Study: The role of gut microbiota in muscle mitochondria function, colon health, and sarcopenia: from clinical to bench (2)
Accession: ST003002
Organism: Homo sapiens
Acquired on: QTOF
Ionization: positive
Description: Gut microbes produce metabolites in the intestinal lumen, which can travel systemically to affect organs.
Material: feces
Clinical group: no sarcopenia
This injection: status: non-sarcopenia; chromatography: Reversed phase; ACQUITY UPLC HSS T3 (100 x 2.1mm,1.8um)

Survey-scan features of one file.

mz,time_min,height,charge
570.5,10.15,3.0e2,-
619.4,10.16,7.8e2,-
94.0,10.16,4.0e2,-
473.3,10.17,1.2e3,-
445.3,10.17,9.3e2,1
385.3,10.17,5.3e2,-
424.4,10.17,1.6e3,1
575.4,10.17,7.1e2,-
429.3,10.18,1.7e3,1
341.3,10.18,4.2e2,-
408.4,10.18,3.0e2,-
441.4,10.19,5.9e2,-
526.4,10.19,5.4e2,-
380.3,10.20,8.7e2,-
531.4,10.20,3.4e2,-
195.1,10.20,3.0e2,-
385.3,10.21,7.5e2,-
461.4,10.21,5.5e2,-
283.3,10.21,5.2e2,-
151.1,10.21,3.5e2,-
207.2,10.21,3.4e2,-
336.3,10.21,3.0e2,-
443.4,10.22,6.1e2,-
419.3,10.22,5.6e2,-
600.5,10.23,4.7e2,-
637.4,10.23,2.7e2,-
537.2,10.25,5.4e2,-
557.3,10.26,3.2e2,-
574.3,10.27,7.4e2,-
297.2,10.27,3.6e2,-
579.3,10.27,3.2e2,-
501.4,10.28,6.7e2,-
538.2,10.30,4.2e2,-
536.2,10.31,1.1e3,-
445.4,10.31,5.4e2,-
163.1,10.32,5.9e2,-
469.3,10.33,6.1e2,-
471.3,10.33,3.3e2,-
429.3,10.34,7.2e2,-
336.3,10.34,7.0e2,-
431.4,10.34,4.8e2,-
448.4,10.34,4.6e2,-
447.3,10.34,3.6e2,-
430.3,10.34,3.5e2,-
376.3,10.35,3.8e2,-
295.2,10.35,3.6e2,-
403.3,10.38,7.8e2,-
441.3,10.39,1.3e3,-
538.3,10.39,5.5e2,-
404.3,10.39,5.1e2,-
614.5,10.40,2.6e2,-
632.5,10.41,4.6e2,-
427.3,10.41,4.0e2,-
637.4,10.41,3.9e2,-
207.2,10.42,3.2e2,-
374.3,10.42,1.1e3,-
600.4,10.42,8.7e2,1
539.3,10.44,4.4e2,-
223.2,10.46,3.4e2,-
537.2,10.47,8.4e2,-
459.3,10.47,3.0e2,-
550.3,10.47,1.2e3,1
479.3,10.47,4.2e2,-
229.1,10.47,3.2e2,-
421.3,10.48,2.3e2,-
130.2,10.52,4.7e2,-
703.5,10.52,3.1e2,-
319.2,10.52,3.0e2,-
485.3,10.52,4.8e2,-
746.6,10.54,4.3e2,-
381.3,10.55,9.3e2,-
403.3,10.55,4.1e2,-
659.5,10.56,5.4e2,-
427.3,10.56,3.8e2,-
600.5,10.56,3.3e2,-
383.4,10.57,1.0e3,-
405.3,10.57,4.9e2,-
680.4,10.57,4.3e2,-
702.5,10.57,8.9e2,-
663.5,10.57,5.0e2,-
362.3,10.59,4.9e2,-
345.3,10.60,9.9e2,-
309.2,10.61,2.9e2,-
352.3,10.62,1.2e3,-
575.4,10.62,9.0e2,1
619.4,10.62,5.7e2,-
327.2,10.62,3.0e2,-
658.5,10.62,1.7e3,-
374.3,10.62,9.0e2,-
423.4,10.62,5.8e2,-
417.3,10.63,3.0e2,-
532.4,10.65,3.6e2,-
445.4,10.66,2.7e2,-
597.3,10.67,8.8e2,-
397.3,10.71,5.3e2,-
595.3,10.71,3.6e2,-
159.0,10.71,3.0e2,-
531.4,10.72,1.2e3,-
283.2,10.72,3.9e2,-
195.1,10.72,6.2e2,-
429.3,10.72,3.4e2,-
560.4,10.73,8.0e2,1
444.3,10.73,7.3e2,1
660.3,10.73,6.0e2,-
239.1,10.76,6.0e2,-
461.4,10.76,3.9e2,-
314.3,10.77,1.0e3,-
355.3,10.77,7.9e2,-
151.1,10.78,7.6e2,-
377.3,10.78,5.5e2,-
207.2,10.78,2.8e2,-
399.3,10.79,1.8e3,1
350.3,10.79,7.8e2,-
395.4,10.79,6.5e2,-
459.3,10.79,4.4e2,-
89.1,10.79,4.1e2,-
333.3,10.80,2.7e2,-
521.4,10.81,3.7e2,-
499.4,10.82,4.1e2,-
674.5,10.84,1.2e3,-
679.4,10.84,6.6e2,-
551.3,10.85,8.6e2,-
550.3,10.85,4.6e2,-
163.1,10.85,3.9e2,-
352.3,10.87,5.8e2,-
340.3,10.87,4.4e2,-
600.5,10.87,2.7e2,-
600.4,10.90,4.1e2,-
409.4,10.90,3.2e2,-
548.3,10.92,7.5e2,-
531.3,10.93,1.4e3,1
314.3,10.94,3.3e2,-
281.2,10.95,3.2e2,-
571.5,10.96,3.4e2,-
637.3,10.97,8.5e2,-
659.3,10.97,5.9e2,-
654.3,10.98,1.5e3,1
443.3,10.99,8.6e2,-
457.3,10.99,4.7e2,-
600.5,11.01,3.4e2,-
439.4,11.01,3.2e2,-
429.3,11.01,3.0e2,-
722.5,11.02,8.4e2,-
413.3,11.02,5.6e2,-
716.5,11.02,4.4e2,-
600.4,11.02,3.0e2,-
674.5,11.03,8.6e2,1
679.4,11.04,1.8e3,1
427.4,11.05,3.6e2,-
701.4,11.06,4.0e2,-
499.3,11.06,4.8e2,-
459.3,11.07,6.7e2,-
483.4,11.07,2.8e2,-
529.9,11.08,2.6e2,-
432.4,11.09,4.9e2,-
628.5,11.10,1.1e3,1
672.5,11.11,6.8e2,-
565.3,11.11,3.5e2,-
347.3,11.12,1.5e3,1
551.3,11.13,5.7e2,-
550.3,11.14,8.1e2,-
585.5,11.14,4.6e2,-
730.5,11.14,2.9e2,-
363.3,11.15,3.9e2,-
686.5,11.16,4.0e2,-
563.3,11.16,5.9e2,-
283.2,11.17,3.0e2,-
89.1,11.19,3.3e2,-
297.3,11.20,1.4e3,-
600.5,11.20,2.8e2,-
584.5,11.21,1.5e3,-
151.1,11.21,4.1e2,-
408.4,11.21,1.5e3,1
589.4,11.21,3.5e2,-
159.0,11.21,3.0e2,-
536.3,11.22,7.5e2,1
608.3,11.23,3.4e2,-
483.4,11.24,5.8e2,-
541.4,11.24,5.7e2,-
205.1,11.25,3.1e2,-
545.4,11.26,4.8e2,-
457.3,11.26,1.4e3,1
391.3,11.26,4.1e2,-
283.2,11.26,3.2e2,-
501.4,11.28,9.1e2,-
239.1,11.29,3.8e2,-
413.3,11.31,9.9e2,-
364.3,11.31,5.5e2,-
195.1,11.32,4.0e2,-
429.3,11.32,3.9e2,-
469.3,11.34,8.8e2,-
313.3,11.35,1.7e3,1
447.3,11.35,1.5e3,1
335.3,11.35,1.6e3,1
330.3,11.35,5.8e2,-
281.2,11.35,5.1e2,-
87.0,11.39,5.7e2,-
226.2,11.40,3.9e2,-
227.1,11.41,1.6e3,-
185.1,11.42,9.4e2,-
108.0,11.43,4.2e2,-
415.3,11.45,1.2e3,-
658.5,11.45,2.9e2,-
593.3,11.46,6.4e2,-
416.3,11.47,4.0e2,-
165.1,11.54,1.4e3,-
529.9,11.54,3.7e2,-
394.4,11.54,2.8e2,-
425.3,11.55,3.5e2,-
228.2,11.55,5.1e2,-
439.3,11.56,2.8e2,-
599.4,11.57,8.5e2,1
417.3,11.57,6.3e2,-
663.5,11.58,5.2e2,-
226.2,11.58,3.0e2,-
399.3,11.59,4.1e2,-
418.3,11.60,7.7e2,-
416.3,11.60,3.6e2,-
227.1,11.62,1.4e3,-
354.3,11.62,7.4e2,-
185.1,11.63,7.4e2,-
87.0,11.63,3.7e2,-
334.3,11.70,5.1e2,-
445.4,11.70,1.3e3,1
383.3,11.70,5.3e2,-
486.4,11.70,3.4e2,-
429.3,11.75,1.3e3,1
470.3,11.76,3.5e2,-
459.3,11.78,5.3e2,-
453.3,11.88,5.5e2,-
94.0,11.91,4.1e2,-
431.4,11.92,6.3e2,-
430.3,11.93,4.4e2,-
470.3,11.96,5.7e2,-
429.3,11.98,1.5e3,-
536.2,11.99,1.9e3,1
538.2,12.00,6.3e2,-
535.3,12.03,7.0e2,-
529.9,12.04,1.2e3,-
185.1,12.04,1.9e3,-
101.1,12.04,3.9e2,-
570.9,12.05,6.9e2,1
457.3,12.06,3.1e2,-
108.0,12.07,1.7e3,-
80.9,12.07,1.0e3,-
130.2,12.07,5.5e2,-
621.4,12.07,3.7e2,-
162.9,12.07,3.6e2,-
541.1,12.08,5.6e2,-
245.0,12.09,7.8e2,-
367.0,12.10,1.7e3,-
531.0,12.10,1.4e3,-
203.0,12.10,1.2e3,-
485.3,12.10,3.1e2,-
247.0,12.12,1.5e3,-
279.0,12.13,8.7e2,-
503.0,12.13,7.5e2,-
83.0,12.14,1.0e3,-
481.0,12.14,8.7e2,-
126.0,12.14,4.6e2,-
436.9,12.14,4.2e2,-
343.0,12.14,3.7e2,-
399.0,12.14,1.7e3,-
282.0,12.14,8.8e2,-
354.9,12.14,7.7e2,-
579.0,12.14,6.5e2,-
557.0,12.15,9.6e2,-
457.3,12.15,7.9e2,-
261.0,12.16,1.7e3,-
654.9,12.16,1.2e3,-
418.9,12.16,7.7e2,-
434.9,12.16,4.9e2,-
576.9,12.16,4.2e2,-
512.9,12.16,3.8e2,-
201.0,12.16,2.8e2,-
159.0,12.17,1.2e3,-
730.9,12.17,1.2e3,-
103.0,12.17,5.1e2,-
276.9,12.18,1.2e3,-
590.9,12.18,7.5e2,-
316.0,12.18,7.0e2,-
374.9,12.18,6.4e2,-
175.0,12.18,5.9e2,-
200.0,12.18,3.3e2,-
318.0,12.18,3.0e2,-
432.9,12.19,1.2e3,-
315.0,12.19,1.1e3,-
199.0,12.19,7.8e2,-
514.9,12.19,3.6e2,-
532.9,12.19,3.4e2,-
160.0,12.20,1.6e3,-
356.9,12.20,7.7e2,-
101.0,12.20,4.0e2,-
456.9,12.20,3.1e2,-
71.0,12.22,2.9e2,-
130.2,12.23,3.7e2,-
381.3,12.24,5.0e2,-
199.0,12.25,4.9e2,-
345.0,12.31,5.3e2,-
279.0,12.31,4.0e2,-
456.9,12.31,3.5e2,-
187.1,12.32,4.8e2,-
299.0,12.33,2.9e2,-
105.0,12.34,1.1e3,-
74.9,12.40,6.0e2,-
205.1,12.40,4.7e2,-
80.9,12.41,5.3e2,-
87.0,12.42,7.9e2,-
159.0,12.43,4.4e2,-
163.1,12.43,1.4e3,-
89.1,12.46,5.4e2,-
130.2,12.46,2.5e2,-
159.0,12.48,5.3e2,-
257.0,12.48,1.8e3,-
181.0,12.49,1.6e3,-
339.0,12.49,3.9e2,-
263.0,12.51,3.1e2,-
160.0,12.53,3.0e2,-
107.1,12.57,5.4e2,-
160.0,12.57,4.0e2,-
175.0,12.57,3.3e2,-
108.0,12.59,4.5e2,-
159.0,12.61,6.7e2,-
74.9,12.61,3.6e2,-
187.1,12.62,4.7e2,-
159.0,12.64,7.6e2,-
83.0,12.65,4.2e2,-
143.0,12.66,1.6e3,-
103.0,12.66,4.0e2,-
71.0,12.67,3.2e2,-
160.0,12.68,3.7e2,-
100.1,12.68,3.4e2,-
141.0,12.68,3.2e2,-
145.0,12.70,3.5e2,-
219.0,12.73,4.4e2,-
218.9,12.73,2.5e2,-
136.9,12.75,1.2e3,-
143.0,12.78,1.0e3,-
218.9,12.81,4.7e2,-
177.9,12.84,1.8e3,-
87.9,12.86,5.3e2,-
195.0,12.89,5.2e2,-
81.9,12.91,2.9e2,-
108.5,12.91,2.8e2,-
94.0,12.93,4.5e2,-
71.9,12.93,3.6e2,-
193.9,12.93,3.0e2,-
61.5,12.96,3.3e2,-
159.0,12.97,8.9e2,-
116.4,12.97,4.9e2,-
76.5,12.99,2.7e2,-
71.0,13.00,6.5e2,-
143.0,13.01,1.3e3,-
159.0,13.01,9.2e2,-
145.0,13.03,8.3e2,-
72.0,13.03,3.9e2,-
114.0,13.04,9.6e2,-
234.9,13.05,3.8e2,-
97.0,13.05,3.0e2,-
106.0,13.06,1.7e3,-
164.9,13.06,3.1e2,-
101.0,13.07,2.6e2,-
159.0,13.07,1.3e3,-
71.0,13.08,7.4e2,-
105.0,13.09,4.9e2,-
91.0,13.09,2.4e2,-
159.0,13.10,1.7e3,-
81.9,13.10,2.9e2,-
114.0,13.12,9.7e2,-
71.9,13.12,2.8e2,-
105.0,13.16,5.1e2,-
114.0,13.17,8.6e2,-
71.9,13.17,4.9e2,-
127.0,13.17,3.0e2,-
143.0,13.18,1.3e3,-
126.0,13.18,3.0e2,-
219.0,13.19,2.2e2,-
81.9,13.21,3.3e2,-
114.0,13.22,1.1e3,-
72.0,13.23,4.9e2,-
143.0,13.26,1.3e3,-
195.0,13.27,3.4e2,-
71.9,13.27,4.8e2,-
296.0,13.27,2.7e2,-
127.0,13.27,2.6e2,-
131.0,13.29,3.8e2,-
85.9,13.30,3.2e2,-
143.0,13.31,3.5e2,-
105.0,13.32,6.1e2,-
101.0,13.36,3.7e2,-
72.0,13.37,5.6e2,-
118.9,13.37,2.8e2,-
81.0,13.37,2.3e2,-
99.0,13.39,1.3e3,-
61.5,13.39,4.3e2,-
127.0,13.40,2.9e2,-
91.0,13.40,2.9e2,-
105.0,13.42,5.7e2,-
72.0,13.42,5.6e2,-
86.0,13.42,3.6e2,-
